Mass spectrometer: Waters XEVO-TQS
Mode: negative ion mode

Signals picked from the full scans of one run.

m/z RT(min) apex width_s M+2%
766.259 8.43 4.9e7 24 -
804.798 8.43 4.6e7 31 -
802.237 8.43 4.5e7 31 -
802.173 8.43 4.3e7 35 -
802.685 8.43 4.2e7 29 -
802.749 8.43 3.9e7 33 -
805.566 8.43 3.9e7 33 -
802.045 8.43 3.7e7 33 -
830.405 8.46 1.3e8 35 -
830.469 8.46 1.3e8 37 -
830.341 8.46 1.3e8 35 -
830.661 8.46 1.3e8 35 -
830.597 8.46 1.3e8 37 -
830.533 8.46 1.3e8 35 -
830.277 8.46 1.3e8 35 -
830.213 8.46 1.3e8 35 -
830.725 8.46 1.2e8 35 -
830.085 8.46 1.1e8 31 -
831.173 8.46 1.0e8 31 -
831.365 8.46 1.0e8 31 -
830.853 8.46 1.0e8 33 -
830.917 8.46 1.0e8 35 -
831.301 8.46 9.9e7 31 -
830.021 8.46 9.8e7 31 -
831.109 8.46 9.7e7 33 -
831.429 8.46 9.7e7 31 -
831.045 8.46 9.6e7 35 -
831.237 8.46 9.5e7 35 -
831.493 8.46 9.2e7 33 -
831.557 8.46 8.5e7 31 -
831.749 8.46 6.7e7 31 -
829.957 8.46 6.6e7 33 -
831.813 8.46 6.1e7 31 -
831.877 8.46 5.0e7 31 -
831.941 8.46 4.8e7 31 -
766.451 8.46 4.7e7 27 -
832.005 8.46 4.6e7 31 -
459.151 8.46 4.6e7 12 -
832.134 8.46 4.4e7 33 -
832.198 8.46 4.3e7 31 -
802.109 8.46 3.9e7 35 -
459.279 8.46 3.9e7 12 -
459.215 8.46 3.9e7 14 -
832.326 8.46 3.7e7 33 -
459.023 8.46 3.7e7 14 -
832.390 8.46 3.5e7 37 -
803.133 8.46 3.4e7 31 -
832.518 8.46 3.4e7 33 -
830.789 8.50 1.2e8 35 -
819.330 8.50 9.8e7 8 -
819.458 8.50 9.6e7 8 -
819.522 8.50 9.5e7 8 -
819.394 8.50 9.2e7 8 -
819.202 8.50 9.0e7 8 -
831.621 8.50 8.6e7 33 -
819.266 8.50 8.5e7 8 -
819.650 8.50 8.1e7 10 -
819.586 8.50 8.1e7 8 -
831.685 8.50 8.1e7 31 -
819.074 8.50 7.5e7 8 -
819.010 8.50 7.4e7 10 -
820.162 8.50 7.3e7 8 -
819.138 8.50 7.3e7 8 -
819.714 8.50 7.2e7 8 -
820.290 8.50 7.0e7 8 -
820.226 8.50 6.9e7 8 -
820.034 8.50 6.6e7 8 -
820.418 8.50 6.4e7 8 -
820.098 8.50 6.2e7 8 -
820.354 8.50 6.1e7 8 -
820.482 8.50 5.9e7 8 -
819.970 8.50 5.8e7 8 -
820.546 8.50 5.2e7 8 -
818.946 8.50 5.1e7 10 -
820.610 8.50 4.7e7 8 -
820.674 8.50 4.3e7 12 -
820.738 8.50 4.1e7 12 -
832.262 8.50 4.1e7 31 -
820.802 8.50 3.8e7 12 -
802.813 8.50 3.5e7 31 -
829.893 8.50 3.4e7 35 -
283.459 8.53 1.3e8 6 -
283.395 8.53 1.3e8 6 -
283.331 8.53 1.3e8 6 -
283.267 8.53 1.3e8 6 -
283.075 8.53 1.3e8 6 -
283.139 8.53 1.3e8 6 -
283.203 8.53 1.3e8 6 -
283.523 8.53 1.3e8 6 -
283.011 8.53 1.3e8 6 -
282.947 8.53 1.3e8 6 -
282.883 8.53 1.2e8 6 -
282.819 8.53 1.1e8 6 -
742.508 8.53 7.7e7 22 -
742.444 8.53 7.6e7 22 -
742.572 8.53 7.5e7 22 -
742.380 8.53 7.3e7 22 -
742.252 8.53 7.0e7 22 -
742.060 8.53 6.6e7 20 -
742.764 8.53 5.8e7 22 -
743.020 8.53 5.4e7 20 -
741.996 8.53 5.4e7 22 -
832.069 8.53 4.2e7 35 -
741.932 8.53 3.5e7 22 -
742.316 8.56 7.4e7 22 -
742.188 8.56 7.0e7 22 -
742.636 8.56 6.9e7 22 -
742.124 8.56 6.4e7 22 -
742.700 8.56 6.1e7 24 -
743.276 8.56 5.7e7 18 -
743.148 8.56 5.7e7 20 -
742.956 8.56 5.6e7 18 -
742.828 8.56 5.6e7 22 -
742.892 8.56 5.4e7 20 -
743.084 8.56 5.4e7 20 -
743.212 8.56 5.3e7 20 -
743.340 8.56 5.1e7 20 -
743.404 8.56 4.8e7 20 -
743.532 8.56 4.2e7 22 -
743.468 8.56 4.1e7 24 -
743.596 8.56 3.6e7 22 -
743.660 8.56 3.6e7 22 -
771.124 8.60 3.4e7 31 -
168.902 8.67 9.5e7 65 -
833.286 8.70 5.5e7 18 -
833.222 8.70 5.5e7 18 -
833.414 8.70 5.4e7 20 -
833.350 8.70 5.2e7 20 -
833.478 8.70 5.1e7 18 -
833.158 8.70 5.1e7 20 -
833.542 8.70 5.0e7 18 -
833.094 8.70 4.9e7 16 -
833.606 8.70 4.5e7 20 -
833.030 8.70 4.3e7 20 -
762.482 8.70 4.1e7 16 -
833.670 8.70 4.1e7 18 -
762.546 8.70 4.0e7 16 -
832.966 8.70 4.0e7 18 -
762.290 8.70 3.9e7 16 -
762.610 8.70 3.9e7 16 -
762.226 8.70 3.7e7 18 -
762.674 8.70 3.6e7 16 -
762.162 8.70 3.6e7 18 -
833.798 8.70 3.5e7 18 -
834.054 8.70 3.5e7 18 -
834.310 8.70 3.5e7 20 -
833.734 8.70 3.5e7 20 -
833.926 8.70 3.4e7 20 -
762.354 8.73 4.4e7 16 -
762.418 8.73 4.0e7 18 -
746.349 8.77 1.1e8 12 -
771.188 8.77 3.5e7 29 -
745.709 8.80 1.3e8 10 -
745.325 8.80 1.3e8 14 -
745.389 8.80 1.3e8 14 -
745.453 8.80 1.3e8 14 -
745.581 8.80 1.3e8 12 -
745.645 8.80 1.3e8 12 -
745.261 8.80 1.3e8 12 -
745.517 8.80 1.3e8 14 -
745.197 8.80 1.3e8 12 -
745.133 8.80 1.3e8 12 -
745.069 8.80 1.3e8 12 -
745.005 8.80 1.3e8 12 -
745.837 8.80 1.3e8 12 -
745.965 8.80 1.3e8 12 -
745.773 8.80 1.3e8 10 -
746.029 8.80 1.3e8 10 -
746.157 8.80 1.3e8 10 -
745.901 8.80 1.2e8 12 -
746.093 8.80 1.2e8 12 -
746.221 8.80 1.2e8 10 -
746.285 8.80 1.1e8 10 -
744.941 8.80 1.1e8 12 -
746.413 8.80 1.0e8 10 -
746.477 8.80 9.6e7 8 -
746.541 8.80 8.5e7 10 -
746.605 8.80 7.8e7 10 -
744.877 8.80 7.8e7 12 -
746.669 8.80 7.1e7 10 -
746.733 8.80 7.1e7 10 -
746.797 8.80 6.7e7 14 -
746.861 8.80 5.9e7 31 -
771.380 8.80 3.9e7 27 -
771.252 8.80 3.7e7 27 -
771.316 8.80 3.6e7 24 -
744.813 8.80 3.6e7 14 -
771.508 8.80 3.6e7 27 -
771.444 8.80 3.5e7 20 -
169.030 8.84 9.1e7 65 -
169.287 8.84 7.0e7 63 -
296.713 8.84 3.6e7 43 -
339.741 8.84 3.4e7 37 -
339.101 8.87 9.6e7 41 -
338.909 8.87 8.7e7 45 -
746.989 8.87 8.6e7 33 -
339.485 8.87 7.7e7 41 -
61.827 8.87 4.0e7 47 -
310.800 8.90 1.3e8 41 -
310.672 8.90 1.0e8 37 -
